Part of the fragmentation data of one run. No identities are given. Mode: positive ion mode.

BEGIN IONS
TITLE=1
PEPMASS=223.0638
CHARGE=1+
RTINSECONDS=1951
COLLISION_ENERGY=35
207.064 100
208.125 22
209.080 9
END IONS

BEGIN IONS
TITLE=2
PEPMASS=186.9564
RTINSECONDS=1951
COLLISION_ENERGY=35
97.033 15
115.069 25
125.033 24
128.987 9
142.956 24
145.938 100
163.862 8
END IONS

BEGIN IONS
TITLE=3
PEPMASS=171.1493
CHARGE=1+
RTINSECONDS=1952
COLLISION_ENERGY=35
89.125 100
130.029 5
153.124 5
END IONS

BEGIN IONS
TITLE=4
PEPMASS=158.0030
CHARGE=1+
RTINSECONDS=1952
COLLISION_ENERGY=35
107.039 25
116.985 100
END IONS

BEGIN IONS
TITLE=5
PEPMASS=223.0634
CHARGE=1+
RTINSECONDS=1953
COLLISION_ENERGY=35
207.105 100
208.145 19
209.047 8
END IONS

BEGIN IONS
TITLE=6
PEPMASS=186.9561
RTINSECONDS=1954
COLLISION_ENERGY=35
88.073 4
97.035 17
115.018 31
124.976 23
129.076 7
143.093 24
145.961 100
163.977 9
END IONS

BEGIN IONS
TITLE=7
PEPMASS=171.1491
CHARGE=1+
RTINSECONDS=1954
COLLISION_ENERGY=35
89.118 100
END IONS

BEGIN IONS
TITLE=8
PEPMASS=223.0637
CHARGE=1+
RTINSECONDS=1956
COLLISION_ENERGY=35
207.099 100
208.101 17
209.042 9
END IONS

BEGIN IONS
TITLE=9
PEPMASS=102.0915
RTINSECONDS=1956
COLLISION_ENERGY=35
60.182 37
74.199 5
81.673 100
90.417 33
END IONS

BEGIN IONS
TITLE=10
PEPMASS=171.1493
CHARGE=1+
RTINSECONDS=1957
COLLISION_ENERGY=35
94.126 5
96.927 7
101.123 20
113.140 11
129.109 21
130.083 84
135.145 29
150.054 29
153.076 100
156.161 24
162.136 21
END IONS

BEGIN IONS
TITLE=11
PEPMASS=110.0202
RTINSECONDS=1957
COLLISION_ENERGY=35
89.599 100
98.509 26
END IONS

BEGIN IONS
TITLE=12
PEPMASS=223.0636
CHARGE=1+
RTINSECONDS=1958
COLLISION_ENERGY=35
207.055 100
208.144 21
209.068 9
END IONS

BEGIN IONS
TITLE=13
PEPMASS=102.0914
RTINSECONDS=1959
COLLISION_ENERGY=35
69.026 5
84.058 21
85.109 100
92.980 4
99.063 58
END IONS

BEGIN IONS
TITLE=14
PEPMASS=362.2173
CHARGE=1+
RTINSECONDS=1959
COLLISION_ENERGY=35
238.195 10
256.163 12
272.118 100
306.003 83
344.247 4
END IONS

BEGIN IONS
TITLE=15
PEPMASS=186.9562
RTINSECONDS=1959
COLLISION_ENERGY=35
97.031 17
115.015 27
125.055 24
129.010 10
143.040 21
145.945 100
163.980 9
END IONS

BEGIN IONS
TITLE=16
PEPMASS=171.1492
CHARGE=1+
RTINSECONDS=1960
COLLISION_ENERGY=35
58.959 5
111.098 22
128.983 19
130.135 100
135.111 18
141.047 11
143.188 38
147.134 5
151.192 4
153.132 78
END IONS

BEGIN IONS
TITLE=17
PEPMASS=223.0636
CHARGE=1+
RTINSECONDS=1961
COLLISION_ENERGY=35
207.063 100
208.090 20
209.072 9
END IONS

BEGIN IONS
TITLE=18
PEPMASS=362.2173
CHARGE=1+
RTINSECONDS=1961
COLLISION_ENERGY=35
238.147 8
256.230 7
272.086 100
306.112 83
END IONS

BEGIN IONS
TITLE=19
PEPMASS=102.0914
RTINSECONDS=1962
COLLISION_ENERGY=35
60.139 40
74.135 5
81.680 100
89.937 8
90.540 29
END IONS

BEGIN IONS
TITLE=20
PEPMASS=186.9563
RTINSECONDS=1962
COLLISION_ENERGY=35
114.990 31
125.023 26
128.987 10
142.897 23
145.970 100
163.964 9
END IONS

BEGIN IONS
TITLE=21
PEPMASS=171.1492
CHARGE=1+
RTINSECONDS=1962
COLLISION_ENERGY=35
89.087 100
END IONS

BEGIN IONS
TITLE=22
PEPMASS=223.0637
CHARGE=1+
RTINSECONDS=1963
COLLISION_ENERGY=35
207.103 100
208.146 19
209.050 8
END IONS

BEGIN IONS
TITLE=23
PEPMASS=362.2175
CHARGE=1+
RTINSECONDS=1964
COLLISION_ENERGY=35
238.192 10
256.225 7
272.142 100
306.145 75
END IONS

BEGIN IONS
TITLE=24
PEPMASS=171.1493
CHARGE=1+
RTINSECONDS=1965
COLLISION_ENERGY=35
89.093 100
END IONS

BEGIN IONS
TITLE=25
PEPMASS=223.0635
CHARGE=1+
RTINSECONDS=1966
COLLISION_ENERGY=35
207.084 100
208.086 20
209.034 11
END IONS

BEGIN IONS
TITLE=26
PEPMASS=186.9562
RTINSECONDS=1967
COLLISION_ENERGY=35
96.999 18
115.024 29
124.974 22
129.039 9
142.880 26
145.897 100
164.023 9
END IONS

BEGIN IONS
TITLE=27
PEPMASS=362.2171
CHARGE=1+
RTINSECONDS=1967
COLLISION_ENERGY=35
238.186 6
256.112 10
272.160 100
299.008 5
306.053 74
344.141 7
END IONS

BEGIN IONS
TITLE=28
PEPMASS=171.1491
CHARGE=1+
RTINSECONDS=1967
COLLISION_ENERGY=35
89.124 100
129.905 5
153.092 7
END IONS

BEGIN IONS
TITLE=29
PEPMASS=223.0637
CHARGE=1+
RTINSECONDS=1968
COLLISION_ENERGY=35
207.088 100
208.077 18
209.015 9
END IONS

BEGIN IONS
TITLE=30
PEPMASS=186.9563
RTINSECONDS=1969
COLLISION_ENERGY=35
97.053 15
115.060 30
125.056 23
128.912 8
142.961 22
145.934 100
163.948 8
END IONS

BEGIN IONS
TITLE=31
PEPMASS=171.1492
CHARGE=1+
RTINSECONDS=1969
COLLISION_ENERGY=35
59.016 5
101.132 15
111.110 22
129.996 39
140.168 6
153.082 100
156.198 12
162.022 7
END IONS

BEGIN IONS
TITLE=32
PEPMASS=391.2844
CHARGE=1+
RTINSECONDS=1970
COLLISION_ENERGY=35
149.036 100
167.059 22
259.733 8
279.011 24
341.266 10
342.230 10
360.126 6
373.232 6
END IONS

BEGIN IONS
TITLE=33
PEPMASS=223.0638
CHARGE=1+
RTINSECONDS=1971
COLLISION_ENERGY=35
207.064 100
208.053 21
209.052 10
END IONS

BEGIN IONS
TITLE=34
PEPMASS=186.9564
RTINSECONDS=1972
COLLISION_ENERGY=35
97.050 16
114.980 29
124.944 22
129.076 9
143.068 22
145.949 100
163.985 8
END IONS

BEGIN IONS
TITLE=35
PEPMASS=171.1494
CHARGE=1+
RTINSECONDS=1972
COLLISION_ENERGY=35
95.036 8
101.076 10
117.068 4
129.021 16
130.110 79
135.112 17
143.180 7
150.078 19
153.121 100
157.961 5
166.979 4
END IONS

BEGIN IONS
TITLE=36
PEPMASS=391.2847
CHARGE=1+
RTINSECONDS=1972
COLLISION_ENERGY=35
149.101 100
167.030 21
259.906 8
260.785 5
279.069 29
341.330 6
342.257 15
360.102 12
373.208 8
END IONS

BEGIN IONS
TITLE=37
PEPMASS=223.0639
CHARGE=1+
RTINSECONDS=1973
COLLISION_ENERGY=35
207.067 100
208.070 18
209.040 9
END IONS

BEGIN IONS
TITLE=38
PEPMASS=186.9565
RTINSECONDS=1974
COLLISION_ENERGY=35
97.096 16
115.079 30
125.071 24
129.104 10
142.884 24
146.010 100
163.936 8
END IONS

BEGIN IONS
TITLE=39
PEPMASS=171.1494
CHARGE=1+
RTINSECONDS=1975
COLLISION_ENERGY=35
89.962 6
93.102 12
125.025 29
129.053 12
129.996 49
135.080 13
148.115 7
150.025 15
153.061 100
159.160 10
END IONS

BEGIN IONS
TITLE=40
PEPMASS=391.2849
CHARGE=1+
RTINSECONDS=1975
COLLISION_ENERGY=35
149.061 100
166.984 22
260.104 5
260.723 8
279.012 24
341.252 9
342.310 12
356.008 5
360.149 8
373.177 4
END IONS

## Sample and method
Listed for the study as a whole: Physcomitrium patens, blank sample
MS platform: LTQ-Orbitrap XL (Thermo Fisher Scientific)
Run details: organism: Physcomitrium patens; treatment: control; tissue: gametophore; strain: Gransden
Project: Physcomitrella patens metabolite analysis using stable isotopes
